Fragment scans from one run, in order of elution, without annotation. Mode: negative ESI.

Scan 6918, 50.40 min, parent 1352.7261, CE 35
473.261 8
489.335 3
507.342 20
654.443 2
714.399 2
750.230 4
878.572 5
974.525 3
992.616 25
993.614 7
1037.624 3
1055.628 11
1121.617 3
1159.747 14
1203.640 21
1290.738 6
1334.639 100

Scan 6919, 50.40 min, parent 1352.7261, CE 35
473.286 9
489.480 4
507.385 29
508.412 6
584.393 3
654.483 2
714.501 3
750.237 7
767.573 2
878.470 4
879.593 3
974.643 4
992.601 28
993.612 21
994.638 5
1055.529 14
1056.695 5
1121.572 4
1122.760 3
1159.706 12
1160.666 9
1203.615 30
1204.677 14
1290.703 5
1291.763 4
1334.662 100
1335.681 58

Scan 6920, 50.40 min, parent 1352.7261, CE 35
473.410 7
474.430 3
507.419 17
508.393 12
750.388 2
751.478 4
879.496 2
992.751 7
993.636 17
994.667 11
1038.597 2
1055.641 4
1056.577 9
1122.755 4
1160.081 4
1160.766 10
1161.784 3
1203.673 5
1204.655 25
1205.662 6
1291.739 4
1292.808 2
1335.676 100
1336.652 33

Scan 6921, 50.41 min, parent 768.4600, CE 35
296.183 3
340.379 8
342.232 3
374.360 4
393.417 11
410.361 12
439.392 2
464.341 2
471.356 44
507.397 4
570.431 8
593.480 23
619.508 75
637.436 100
724.408 3

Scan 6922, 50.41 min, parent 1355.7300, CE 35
473.432 3
474.382 3
507.441 12
508.528 8
509.495 3
751.360 2
880.632 2
992.735 5
993.651 9
994.625 16
995.571 5
1056.593 2
1057.580 8
1123.726 2
1160.984 4
1161.760 9
1203.651 5
1204.736 6
1205.653 19
1206.689 4
1292.838 5
1336.651 100
1337.737 24

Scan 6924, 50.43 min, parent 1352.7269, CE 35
455.353 2
473.309 9
489.482 4
507.481 23
508.439 6
654.507 3
750.342 5
878.562 4
992.641 30
993.692 16
994.677 4
1037.555 3
1055.518 13
1056.454 5
1121.530 4
1159.674 12
1160.616 8
1203.615 27
1204.584 14
1290.662 5
1291.725 6
1334.712 100
1335.646 59

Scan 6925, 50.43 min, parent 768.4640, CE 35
298.283 3
340.336 10
341.995 4
393.410 8
410.335 10
438.385 2
439.379 2
471.340 36
489.426 2
507.493 4
570.441 6
593.476 21
619.496 78
637.517 100
724.546 4

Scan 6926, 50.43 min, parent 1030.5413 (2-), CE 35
751.531 33
752.594 7
822.817 54
848.433 7
857.760 39
923.807 15
944.548 10
956.384 7
965.082 11
973.311 15
989.325 13
997.902 25
998.698 17
999.892 27
1000.639 14
1001.445 9
1004.068 14
1004.688 7
1006.790 100
1007.595 10
1009.824 32
1013.008 76
1013.618 63
1014.255 7
1015.851 82
1291.524 17
1292.594 9
1645.846 11

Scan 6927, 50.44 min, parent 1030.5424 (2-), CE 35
751.600 37
822.523 31
823.169 9
848.792 11
857.516 18
858.234 6
923.631 14
935.331 4
944.007 7
956.238 9
957.969 4
965.155 13
973.142 8
989.332 8
991.653 4
997.865 39
998.640 5
999.766 30
1000.726 14
1004.200 19
1006.686 93
1009.698 28
1013.031 100
1013.645 21
1015.622 61
1291.628 18
1645.828 11
1715.622 5

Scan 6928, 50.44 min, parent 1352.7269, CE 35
473.300 8
474.339 4
489.468 3
507.415 15
508.408 12
654.407 3
750.299 3
751.427 4
878.524 3
879.553 4
975.519 3
992.638 10
993.676 26
994.591 14
1055.773 5
1056.623 11
1057.610 4
1122.569 3
1159.620 3
1160.686 11
1161.749 4
1203.627 5
1204.672 21
1205.741 8
1291.765 6
1292.704 4
1335.699 100
1336.685 48

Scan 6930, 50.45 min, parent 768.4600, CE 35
277.108 2
296.285 4
340.278 8
342.237 2
365.417 3
374.313 3
392.651 5
393.453 8
410.358 13
411.344 3
439.468 3
464.501 2
471.392 34
507.368 3
570.467 8
593.456 23
619.534 71
637.510 100

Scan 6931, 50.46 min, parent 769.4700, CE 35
296.154 2
298.171 3
340.282 9
341.296 2
374.336 3
393.350 14
394.335 2
410.335 11
411.380 6
471.368 39
472.368 10
489.362 2
507.450 4
570.463 8
571.546 2
593.494 17
594.554 9
619.480 69
620.533 32
637.471 100
638.469 43
724.493 3

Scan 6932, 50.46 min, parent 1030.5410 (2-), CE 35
751.528 34
752.565 12
822.795 45
849.308 7
857.609 22
858.237 19
923.648 6
944.314 10
964.948 7
965.585 10
973.318 11
989.327 15
992.473 5
995.069 9
998.022 31
998.703 11
999.796 32
1000.800 19
1004.387 16
1006.852 100
1007.796 12
1009.836 37
1013.002 92
1013.669 70
1015.859 100
1291.576 16
1292.667 6
1646.003 8

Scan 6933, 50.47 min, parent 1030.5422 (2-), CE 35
751.574 38
822.549 48
848.741 15
857.618 34
908.771 6
923.732 18
934.805 6
943.984 11
965.085 11
973.173 10
989.199 16
991.958 10
997.861 39
998.660 11
999.645 29
1000.869 26
1004.116 15
1004.818 6
1006.737 86
1009.671 33
1012.983 100
1013.661 26
1015.587 66
1016.198 12
1273.654 6
1291.569 22
1645.802 9
1976.704 16

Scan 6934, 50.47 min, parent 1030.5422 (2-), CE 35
751.579 34
752.624 17
822.533 19
823.221 27
848.880 10
857.909 35
923.878 18
944.396 9
965.766 11
973.481 15
989.660 19
997.950 25
998.857 36
1000.035 30
1000.809 14
1004.251 13
1005.050 13
1006.474 23
1007.075 51
1007.792 37
1009.929 31
1010.650 8
1013.015 57
1013.834 100
1015.932 82
1016.741 28
1291.513 15
1292.643 15

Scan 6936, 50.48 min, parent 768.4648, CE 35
277.166 2
296.289 2
340.257 7
341.370 3
342.239 3
374.371 3
392.450 2
393.411 12
394.416 2
410.421 8
411.432 5
471.357 38
472.454 12
507.557 3
570.438 8
571.550 3
593.515 20
594.590 11
619.461 68
620.563 33
637.448 100
638.535 47
724.538 3

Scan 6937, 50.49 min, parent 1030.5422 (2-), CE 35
751.574 27
752.596 7
822.779 34
857.769 33
923.746 15
944.115 11
965.030 9
965.750 6
973.217 9
989.458 11
994.828 8
997.938 26
998.782 10
999.859 26
1001.025 10
1004.177 12
1004.864 7
1006.914 79
1007.691 10
1009.599 13
1010.262 13
1013.299 100
1014.225 6
1015.557 26
1016.208 44
1291.599 13
1292.647 5
1645.992 10

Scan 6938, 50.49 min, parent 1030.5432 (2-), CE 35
623.543 5
751.517 35
752.578 4
822.608 37
848.509 10
857.519 24
858.157 8
923.625 12
935.107 5
944.194 12
965.124 11
973.275 16
989.118 10
994.792 6
997.975 34
999.479 25
1000.319 9
1001.216 6
1004.178 13
1006.788 100
1009.743 32
1013.037 97
1013.657 21
1015.649 62
1016.266 14
1273.619 5
1291.582 21
1645.835 9

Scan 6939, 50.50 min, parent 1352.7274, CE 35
473.306 6
474.276 3
507.382 15
508.433 11
750.359 3
751.355 4
879.484 4
975.516 3
992.732 9
993.623 19
994.634 13
1055.744 3
1056.598 9
1057.571 2
1122.617 3
1160.554 14
1161.619 4
1203.574 5
1204.628 28
1205.606 5
1291.770 5
1335.644 100
1336.663 35

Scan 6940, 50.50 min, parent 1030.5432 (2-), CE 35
751.599 26
752.585 12
822.608 17
823.223 25
849.256 7
857.468 17
858.257 21
923.805 11
944.264 11
964.960 8
965.752 9
973.848 11
989.391 9
997.904 13
998.761 27
999.982 24
1000.821 12
1004.322 7
1005.095 11
1006.946 67
1007.671 26
1009.925 19
1013.318 100
1014.138 26
1015.932 59
1016.646 19
1291.591 13
1292.615 10

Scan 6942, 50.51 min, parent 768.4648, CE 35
277.222 2
296.299 3
340.265 6
374.358 2
393.350 13
394.381 2
410.422 9
411.259 3
439.430 2
471.361 35
472.435 10
507.519 2
570.303 8
571.540 2
593.513 18
594.555 6
619.473 68
620.470 27
637.448 100
638.556 33
724.625 2

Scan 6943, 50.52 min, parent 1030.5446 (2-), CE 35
751.570 27
752.530 11
822.809 32
823.592 6
849.152 6
858.004 34
923.898 12
944.353 7
965.036 8
973.868 7
989.339 6
992.352 5
995.263 6
997.916 21
998.745 19
999.939 22
1000.836 15
1004.327 10
1006.908 67
1007.728 21
1009.574 11
1010.287 17
1013.338 100
1014.166 19
1015.905 63
1016.632 17
1291.574 13
1292.622 9

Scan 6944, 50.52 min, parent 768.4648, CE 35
340.291 5
341.336 4
393.349 7
394.375 8
410.365 6
411.338 6
412.412 2
471.333 14
472.342 28
473.391 3
508.431 2
571.420 6
593.661 8
594.520 18
595.545 5
619.578 15
620.527 64
621.546 16
637.584 26
638.477 100
639.550 22
725.532 3

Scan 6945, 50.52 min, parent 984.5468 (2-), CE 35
857.621 4
940.753 37
962.689 100

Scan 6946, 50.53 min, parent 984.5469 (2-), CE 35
446.645 4
464.563 3
478.518 5
522.475 5
562.397 7
641.596 5
711.630 5
727.657 13
772.429 7
805.573 13
818.616 24
823.688 9
865.028 23
886.307 6
940.734 15
947.772 8
962.499 100
965.426 4
966.321 12
967.420 4
970.157 59
1171.843 3
1710.766 6
1937.068 33
1947.880 4
1952.209 4
1955.424 5
1969.187 6

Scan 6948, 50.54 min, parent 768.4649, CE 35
297.215 2
340.277 5
341.309 5
342.230 2
343.225 3
393.340 7
394.437 9
395.419 3
410.344 7
411.359 10
412.452 3
440.392 2
471.352 16
472.362 29
473.395 7
508.536 4
571.495 6
593.712 6
594.499 12
595.570 6
619.556 15
620.540 66
621.576 16
637.426 20
638.466 100
639.482 27
671.562 2
725.358 3

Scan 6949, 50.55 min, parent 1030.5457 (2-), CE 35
751.567 20
752.572 13
822.986 22
823.725 16
857.973 15
858.705 14
923.937 9
924.749 7
944.596 8
965.498 8
973.575 6
974.371 6
989.794 9
992.880 8
998.490 22
999.221 16
1000.387 25
1001.469 12
1004.893 14
1007.378 74
1008.221 16
1010.314 20
1013.762 100
1014.631 14
1016.348 61
1017.146 9
1292.617 9
1293.585 6

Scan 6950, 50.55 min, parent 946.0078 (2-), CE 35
902.303 40
924.215 100

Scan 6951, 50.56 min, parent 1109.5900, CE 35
349.353 8
354.283 3
482.419 100
500.487 3
595.454 7
625.533 2
753.837 4
754.470 50
758.451 3
776.600 10
833.474 17
865.351 3
934.530 59
978.545 22
1047.586 10
1064.737 14
1065.802 5
1074.668 6
1086.826 51
1090.864 7
1091.602 35

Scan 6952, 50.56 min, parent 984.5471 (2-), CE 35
857.698 2
940.792 50
962.714 100

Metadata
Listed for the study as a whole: food metagenome, blank sample
Acquired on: LTQ-FT (Thermo Fisher Scientific)
This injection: food: Cheese (Parmesan); organism: food metagenome
Dataset: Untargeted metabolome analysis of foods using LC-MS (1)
